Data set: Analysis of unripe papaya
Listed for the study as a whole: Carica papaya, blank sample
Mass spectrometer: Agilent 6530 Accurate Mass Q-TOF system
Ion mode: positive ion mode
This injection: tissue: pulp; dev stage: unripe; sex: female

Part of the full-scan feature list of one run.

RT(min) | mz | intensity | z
42.86 | 153.033 | 1.9e3 | -
42.87 | 143.959 | 2.6e3 | -
42.88 | 99.970 | 2.4e3 | -
42.88 | 152.036 | 1.7e3 | -
42.89 | 198.939 | 5.7e3 | -
42.89 | 152.038 | 2.2e3 | -
42.89 | 239.965 | 3.8e3 | -
42.91 | 415.041 | 2.6e3 | -
42.91 | 257.944 | 1.7e3 | -
42.91 | 214.916 | 3.5e3 | -
42.93 | 239.129 | 2.5e3 | -
42.93 | 184.983 | 2.3e3 | -
42.93 | 223.987 | 3.7e3 | -
42.93 | 312.921 | 1.6e3 | -
42.96 | 141.959 | 2.5e3 | -
43.00 | 140.961 | 1.8e3 | -
43.01 | 922.009 | 3.7e3 | -
43.01 | 121.051 | 1.8e3 | -
43.02 | 256.979 | 1.7e3 | -
43.04 | 140.961 | 2.1e3 | -
43.05 | 163.132 | 3.2e3 | -
43.06 | 141.960 | 2.8e3 | -
43.07 | 152.036 | 1.8e3 | -
43.07 | 223.987 | 3.2e3 | -
43.08 | 163.131 | 2.5e3 | 1
43.09 | 214.918 | 2.8e3 | -
43.10 | 163.133 | 3.0e3 | -
43.12 | 922.010 | 2.8e3 | 1
43.12 | 121.051 | 1.6e3 | -
43.16 | 163.132 | 2.8e3 | -
43.16 | 198.940 | 3.6e3 | -
43.20 | 182.971 | 2.0e3 | -
43.21 | 143.959 | 1.7e3 | -
43.24 | 223.987 | 2.9e3 | -
43.27 | 112.007 | 2.7e3 | -
43.27 | 255.939 | 2.0e3 | -
43.28 | 223.989 | 2.9e3 | -
43.30 | 182.968 | 2.2e3 | -
43.31 | 163.075 | 1.9e3 | -
43.34 | 163.132 | 2.8e3 | -
